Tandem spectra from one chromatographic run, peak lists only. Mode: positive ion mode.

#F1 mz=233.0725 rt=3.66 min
{"ions": [[105.0354,41],[134.0280,34],[145.9667,25],[160.9847,23],[168.0642,23],[179.0037,35],[197.0112,46],[209.0624,92],[215.0220,100],[216.0269,21],[217.0277,16],[218.0755,29]]}

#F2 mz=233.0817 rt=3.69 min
{"ions": [[105.0330,100],[149.0603,27],[154.9380,13],[168.9425,13],[191.1119,17],[192.0066,16],[209.0741,29],[211.9368,11],[215.0236,49],[225.0587,17]]}

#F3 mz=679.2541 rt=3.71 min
{"ions": [[109.0617,2],[122.0603,2],[136.9246,2],[149.0614,3],[163.0705,2],[228.9085,2],[273.1591,2],[289.1981,2],[334.9344,2],[336.9062,3],[337.1071,57],[338.1123,15],[344.7982,2],[365.0732,2],[365.1355,100],[366.1373,22],[367.1434,6],[484.0760,2],[490.2605,2],[509.0705,2],[511.6978,2],[545.9596,3],[546.8337,2],[552.1459,3],[552.4232,2],[553.0035,2],[585.9304,2],[635.8413,2]]}

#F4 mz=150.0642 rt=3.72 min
{"ions": [[77.0374,7],[105.0312,63],[107.0948,12],[119.0170,11],[132.0056,13],[132.9602,8],[134.9327,6],[150.0636,100]]}

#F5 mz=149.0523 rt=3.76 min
{"ions": [[77.0374,6],[97.9932,8],[105.0332,100],[106.0376,11],[115.9668,8],[122.0196,11],[132.0063,8],[145.0664,9],[147.0463,7]]}

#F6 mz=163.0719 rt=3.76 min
{"ions": [[105.0337,100],[110.0417,10],[119.0807,11],[137.0542,9],[139.9835,15],[151.0672,17]]}

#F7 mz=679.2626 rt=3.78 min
{"ions": [[123.0807,2],[151.0931,2],[209.0668,2],[240.9831,3],[285.0606,2],[337.0367,6],[337.1040,55],[338.0720,3],[338.1115,7],[339.1156,3],[363.1901,2],[365.1359,100],[366.1386,25],[367.1352,4],[376.1822,2],[387.0988,3],[446.0659,2],[506.0143,2],[557.0693,2],[614.9860,3]]}

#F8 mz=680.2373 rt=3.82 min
{"ions": [[126.8325,3],[149.0661,3],[175.0712,2],[306.8486,3],[314.8907,3],[329.0992,3],[336.8792,2],[336.9828,3],[337.1077,57],[338.0625,3],[338.0998,9],[358.1695,3],[363.4300,3],[363.6914,3],[365.0621,3],[365.1345,100],[366.1427,33],[367.1448,4],[370.8330,3],[390.9615,3],[416.1518,3],[420.9404,3],[443.0314,3],[456.0958,3],[461.2863,4],[482.9534,3],[484.8808,3],[497.5475,3],[498.9079,2],[527.2797,2],[529.8377,3],[555.9031,2],[562.7276,3],[580.9807,3],[640.5167,3],[658.8739,3]]}

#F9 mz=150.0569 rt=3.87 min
{"ions": [[97.0038,9],[105.0367,100],[106.0362,30],[119.0170,11],[123.0435,12],[132.0050,9],[140.9632,9],[147.0733,11]]}

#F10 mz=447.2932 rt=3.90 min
{"ions": [[86.0952,5],[146.9920,8],[149.0575,8],[171.0393,9],[198.9455,5],[201.9781,7],[205.0560,8],[212.0511,6],[214.8923,6],[235.0818,7],[237.9200,8],[257.9258,11],[269.0063,7],[308.8501,5],[337.1030,6],[348.9871,5],[365.0283,6],[367.2128,6],[371.0230,6],[375.0919,5],[387.0571,6],[399.8323,5],[400.0656,5],[447.2942,100]]}

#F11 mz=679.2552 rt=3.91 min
{"ions": [[105.0364,2],[146.1053,3],[164.0805,2],[174.9509,2],[229.1410,2],[243.0960,2],[262.1664,4],[290.0565,2],[324.9990,2],[337.0074,2],[337.1060,62],[338.0490,2],[338.1068,17],[339.1160,2],[342.3335,2],[351.2252,4],[365.0313,3],[365.1367,100],[366.0871,2],[366.1382,26],[367.1446,3],[375.2417,2],[405.9052,2],[472.3604,3],[472.8978,2],[478.9495,2],[520.5852,2],[533.3304,2],[541.4149,2],[564.9362,2],[637.0946,2],[637.5646,2],[642.9690,2],[648.4683,2],[651.9214,3]]}

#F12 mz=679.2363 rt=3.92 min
{"ions": [[95.1079,3],[178.9984,3],[200.0385,3],[209.1192,3],[275.9262,3],[330.1425,2],[331.9619,2],[337.0563,4],[337.1044,47],[338.1094,11],[339.1137,4],[365.1350,100],[366.0998,5],[366.1369,27],[367.1468,6],[371.9496,3],[376.8465,3],[384.8595,3],[386.8091,3],[411.1219,2],[432.8340,2],[436.7792,3],[452.9016,3],[476.5658,3],[481.0658,4],[518.3115,3],[519.5651,3],[530.5413,3],[582.7558,2],[611.5381,4],[623.5057,4],[638.9639,3],[654.0195,2],[669.0204,4],[672.5699,3],[676.0500,3]]}

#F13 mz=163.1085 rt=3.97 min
{"ions": [[99.8761,31],[105.0345,100],[107.0466,12],[113.9629,16],[135.0831,65],[145.0696,36]]}

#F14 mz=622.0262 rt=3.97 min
{"ions": [[149.0604,18],[172.9549,7],[190.9745,11],[196.9807,7],[215.0229,10],[216.9088,17],[243.9932,9],[248.9185,9],[274.3244,9],[306.8568,9],[309.9486,8],[309.9717,13],[310.1305,8],[319.9076,19],[322.6581,9],[374.9917,10],[378.9854,10],[383.2137,11],[393.9753,10],[418.0557,18],[423.0097,17],[465.9547,7],[478.9947,8],[488.8042,9],[496.9675,8],[520.9843,8],[540.0120,10],[562.2435,8],[565.8245,8],[575.9927,8],[579.4649,9],[592.6019,9],[593.4653,7],[607.0127,8],[619.8740,8],[622.0319,100]]}

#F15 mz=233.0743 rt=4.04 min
{"ions": [[105.0159,19],[105.0330,100],[106.0366,22],[108.0531,28],[116.0089,34],[191.0877,50],[197.0092,99],[209.0726,33],[215.0229,42],[216.0296,26],[219.0112,35],[226.8938,30],[230.0684,35]]}

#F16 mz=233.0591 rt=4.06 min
{"ions": [[105.0327,100],[144.9727,24],[169.9450,21],[172.9471,21],[173.0099,24],[179.0017,55],[189.0405,32],[202.1287,42],[205.0405,23],[215.0161,42],[219.0426,19],[219.0739,28],[226.8639,21],[228.1577,32]]}

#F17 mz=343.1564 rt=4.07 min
{"ions": [[77.0384,5],[95.0479,3],[105.0327,21],[106.0378,4],[136.9309,2],[145.1041,3],[149.0575,4],[151.9935,2],[163.0748,100],[164.0795,12],[186.9430,3],[192.0449,4],[204.9191,3],[230.9175,2],[249.9887,4],[280.9061,2],[282.0835,3],[285.0432,3],[295.0318,2],[331.0788,2],[341.1924,2]]}

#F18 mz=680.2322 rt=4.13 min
{"ions": [[105.0357,3],[125.0560,2],[137.0805,2],[215.0996,2],[239.0031,2],[243.8430,3],[285.0663,3],[317.0914,4],[336.0221,2],[337.1048,50],[338.1066,10],[344.0808,2],[365.1364,100],[366.1386,17],[367.1410,6],[435.9833,2],[458.9883,2],[474.4211,2],[498.2544,2],[502.4834,2],[517.0815,2],[562.9431,3],[571.0762,2],[587.3740,3],[615.9932,2],[628.6479,3],[630.0771,2],[643.9984,2],[670.0436,2]]}

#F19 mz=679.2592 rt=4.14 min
{"ions": [[270.8534,2],[315.9368,2],[323.0812,3],[336.7517,2],[337.1051,59],[338.0800,3],[338.1080,9],[339.1238,3],[365.1341,100],[366.0040,2],[366.1453,27],[466.7833,3],[501.9530,2],[532.1642,2],[605.4110,2],[623.4105,3]]}

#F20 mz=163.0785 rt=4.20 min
{"ions": [[84.9603,11],[95.0516,14],[105.0324,100],[119.0037,9],[121.9737,10],[135.0078,10],[135.0800,9],[151.0360,10],[160.0125,11],[161.0772,14]]}

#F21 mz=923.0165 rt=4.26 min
{"ions": [[185.9478,6],[229.9246,4],[245.9382,4],[247.9329,21],[248.9220,4],[250.9092,5],[256.9671,8],[299.9265,5],[319.9353,7],[321.9300,19],[339.9429,7],[341.9414,4],[342.9255,4],[362.9347,3],[411.9447,3],[431.9462,5],[433.9436,5],[451.9585,4],[453.9509,7],[454.9436,3],[523.9534,3],[543.9568,4],[545.9603,14],[563.9761,3],[565.9105,3],[565.9642,17],[566.9561,4],[657.9614,7],[675.9797,3],[677.9748,37],[678.9770,6],[789.9944,56],[790.9953,15],[807.9924,4],[923.0164,100]]}

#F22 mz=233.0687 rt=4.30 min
{"ions": [[104.9670,60],[105.0336,83],[106.0375,35],[160.9928,45],[163.0724,31],[167.0831,46],[189.0710,31],[190.9672,69],[191.1168,54],[193.9219,26],[195.0048,26],[197.0092,100],[199.0116,38],[209.0681,98],[218.0703,71],[221.0226,42],[228.9774,31]]}

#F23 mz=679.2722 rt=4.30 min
{"ions": [[175.0241,2],[249.0092,2],[337.0280,2],[337.1057,52],[338.1070,15],[339.1104,3],[364.9356,2],[365.1366,100],[366.0424,3],[366.1355,15],[458.9324,2],[505.0808,2],[536.4966,3],[557.0920,2],[576.4144,2],[675.9551,2]]}

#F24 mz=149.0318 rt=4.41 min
{"ions": [[77.0380,12],[95.0482,8],[103.0525,11],[105.0339,100],[106.0348,17]]}

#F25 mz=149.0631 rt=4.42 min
{"ions": [[105.0337,100],[105.0670,5],[106.9468,5],[130.0846,5],[131.0661,6],[132.0005,9]]}

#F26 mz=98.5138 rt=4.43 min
{"ions": [[80.9755,100],[87.0031,67],[89.0233,75],[96.0090,77]]}

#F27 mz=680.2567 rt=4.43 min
{"ions": [[83.0477,3],[146.9969,2],[181.0347,3],[213.7825,3],[215.9685,3],[237.9122,2],[268.9466,2],[309.9200,2],[317.9305,2],[325.0107,3],[331.2104,2],[333.1653,4],[337.0145,2],[337.1039,44],[338.1106,11],[338.2129,2],[349.0909,5],[365.0234,3],[365.0818,5],[365.1362,100],[366.1396,17],[367.1188,5],[367.1420,5],[371.0165,3],[395.1451,2],[414.6865,4],[416.2681,3],[470.7506,3],[508.4653,3],[542.9912,2],[547.0043,3],[585.5112,3],[587.0113,3],[595.8376,3],[614.9047,2],[644.9933,2]]}

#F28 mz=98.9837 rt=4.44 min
{"ions": [[78.0012,3],[96.0095,30],[98.9828,100]]}

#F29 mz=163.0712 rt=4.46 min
{"ions": [[105.0325,34],[163.0741,100]]}

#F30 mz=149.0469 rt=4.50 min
{"ions": [[84.0093,6],[105.0347,100],[131.0802,8],[137.0592,6],[146.0294,11]]}

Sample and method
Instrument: maXis
This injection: run type: blank
Dataset: Danone fermentation study
Keywords: fecal, fermentation, fermented foods
Repository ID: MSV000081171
